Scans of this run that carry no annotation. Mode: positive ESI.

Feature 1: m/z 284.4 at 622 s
80.1/232;112.1/237;112.2/293;128.9/185;145.7/251;190.4/222;220.0/175;232.5/194;243.9/374;245.9/308;257.2/175;266.3/218;282.6/237;284.3/9999

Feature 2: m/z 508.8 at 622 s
94.6/784;137.1/765;203.0/937;226.9/1854;300.0/1128;373.2/918;415.8/784;453.8/879;454.8/841;492.5/898;506.5/918;507.3/1205;508.6/9999;508.8/1185

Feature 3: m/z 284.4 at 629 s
59.3/304;105.9/292;106.7/280;127.1/298;128.1/334;179.5/310;219.2/304;219.4/286;243.7/280;267.3/346;268.3/328;268.3/310;284.3/9999;284.4/375

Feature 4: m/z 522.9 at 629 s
181.9/430;184.9/538;228.0/394;252.9/448;317.9/430;320.9/1138;320.9/466;321.9/430;388.8/1012;459.0/484;495.3/457;520.6/1416;522.6/9999;522.7/627

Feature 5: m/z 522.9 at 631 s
99.1/570;168.5/484;252.9/806;254.3/527;268.3/505;270.3/516;294.9/570;320.9/1161;322.9/591;430.9/505;488.3/559;520.6/1043;522.6/9999;523.2/624

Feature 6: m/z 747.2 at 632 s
653.3/367;654.3/209;693.4/449;709.4/9999;710.4/4575;711.4/2614;712.4/306;744.8/281;746.8/505

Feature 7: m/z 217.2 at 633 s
100.2/737;135.0/660;144.0/737;159.0/538;161.2/707;178.2/614;184.9/645;201.1/676;203.0/614;214.1/630;215.1/430;215.2/937;217.1/9999

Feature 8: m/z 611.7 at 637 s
123.1/348;159.0/688;201.0/370;226.9/616;278.8/326;283.3/348;336.9/478;404.9/319;548.8/377;577.4/362;608.9/391;611.4/9999;611.9/5092;612.1/420

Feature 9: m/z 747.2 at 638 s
227.0/219;653.3/241;693.3/384;694.3/260;709.4/9999;710.4/2717;711.4/1590;746.8/427

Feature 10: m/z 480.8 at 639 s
172.1/382;200.1/419;254.3/382;256.3/475;257.3/410;294.0/475;347.1/419;382.0/568;413.3/438;414.3/373;439.8/382;442.3/727;480.5/9999;480.6/494

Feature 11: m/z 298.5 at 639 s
124.1/782;160.0/720;184.9/885;216.0/823;239.1/1049;244.0/905;252.9/843;259.2/803;298.2/843;298.3/9999

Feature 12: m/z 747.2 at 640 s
226.9/212;653.3/221;653.3/250;693.4/405;694.3/414;695.3/224;709.4/9999;710.4/3303;711.4/1919;746.8/593

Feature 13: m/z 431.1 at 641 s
120.7/370;159.0/1875;159.0/417;175.1/363;227.0/9999;228.0/1203;245.1/378;252.9/671;320.9/401;362.2/386;362.9/424;428.2/864;429.2/501;429.3/440

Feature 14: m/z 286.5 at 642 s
74.9/374;83.4/374;97.1/429;184.0/410;184.2/420;197.0/456;232.9/383;259.3/438;283.3/438;284.3/6879;284.3/912;286.1/520;286.3/9999;286.4/402

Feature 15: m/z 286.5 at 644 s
67.0/685;111.1/659;147.3/659;157.0/751;176.1/646;183.1/593;212.9/580;220.9/751;240.2/685;245.9/843;271.3/619;284.3/9262;286.3/9999;286.4/751

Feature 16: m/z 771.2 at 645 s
159.0/1374;226.9/9999;266.0/973;289.1/916;362.9/1965;429.3/1106;430.9/4025;431.9/1050;498.9/2405;566.9/1412;634.9/1622;702.9/1755;769.5/1030;771.5/2195

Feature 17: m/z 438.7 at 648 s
159.0/759;208.9/908;211.0/743;232.9/957;322.9/792;357.1/1072;371.2/2063;397.2/891;406.2/1155;436.2/776;436.5/858;437.1/759;438.5/9999;438.8/940

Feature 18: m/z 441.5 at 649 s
159.0/862;226.9/1187;268.2/732;286.3/943;303.2/666;306.9/1057;371.2/2016;372.2/845;399.3/748;438.5/4194;439.5/3381;441.3/9999;441.5/748;441.8/764

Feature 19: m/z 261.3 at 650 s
75.2/907;86.9/1097;128.9/928;155.1/759;161.0/928;189.9/1224;191.0/970;203.9/865;221.1/970;259.1/844;259.3/1518;261.1/1076;261.1/9999;261.3/823

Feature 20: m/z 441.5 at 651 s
91.0/780;227.0/827;240.9/889;305.2/749;357.1/764;371.2/1357;372.2/920;399.3/764;438.3/827;438.5/6210;439.5/4492;441.2/764;441.3/9999;441.4/936

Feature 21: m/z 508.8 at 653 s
128.9/410;195.1/460;226.9/579;242.3/599;285.3/449;306.9/1219;306.9/430;441.3/1059;442.3/689;442.3/789;443.3/500;466.5/869;500.4/519;508.6/9999

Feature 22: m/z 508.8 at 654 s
119.7/574;185.9/492;296.3/539;297.8/515;299.0/515;346.8/562;371.2/726;439.1/867;440.9/515;441.3/550;467.5/574;493.5/586;507.3/1100;508.6/9999

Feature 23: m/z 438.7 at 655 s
110.1/272;159.0/532;185.9/472;186.9/272;242.3/684;251.6/272;340.1/266;360.3/284;364.0/254;371.2/345;415.3/266;418.3/278;437.1/321;438.5/9999

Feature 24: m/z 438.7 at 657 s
172.1/241;214.3/338;230.0/207;242.3/280;253.9/241;259.2/203;302.2/222;306.9/217;357.1/207;371.2/377;390.2/236;436.1/222;436.2/290;438.5/9999

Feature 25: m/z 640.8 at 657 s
159.0/323;232.9/316;237.4/316;269.0/379;290.2/351;302.7/316;371.2/351;430.9/463;620.9/351;638.0/477;638.5/624;638.5/323;640.4/9999;640.9/6576

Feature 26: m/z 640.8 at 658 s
162.0/394;163.1/419;226.9/1133;243.2/419;510.6/403;637.5/570;638.0/503;638.3/461;638.3/419;638.5/663;640.4/9999;640.6/411;640.6/411;640.9/8993

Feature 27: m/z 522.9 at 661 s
145.0/287;184.9/378;185.9/235;218.9/259;226.9/283;253.0/244;270.3/618;320.9/383;388.9/599;480.5/881;486.2/239;520.6/508;520.8/249;522.6/9999

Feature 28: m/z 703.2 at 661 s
159.0/2746;159.0/1069;203.0/888;226.9/9999;228.0/904;275.2/1200;316.4/871;362.9/1036;363.9/1053;430.9/6166;431.9/1793;498.9/1069;566.9/1151;701.4/1069

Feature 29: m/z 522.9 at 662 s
184.9/1149;227.0/330;229.0/299;320.9/546;330.8/308;336.9/273;340.4/234;388.9/585;480.5/369;481.5/343;519.3/269;520.6/1279;522.5/282;522.6/9999

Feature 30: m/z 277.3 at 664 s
144.0/756;179.1/703;213.0/633;219.1/756;239.3/738;245.6/615;249.1/685;256.1/1582;260.2/791;263.4/650;275.1/949;277.1/879;277.1/2197;277.2/9999

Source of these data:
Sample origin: Cyanobacteria
Mass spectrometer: maXis
Preparation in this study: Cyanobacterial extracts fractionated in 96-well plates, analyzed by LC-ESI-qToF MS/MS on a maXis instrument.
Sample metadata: method: LC-ESI-qToF MS/MS, maXis
Data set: Cyanobacteria
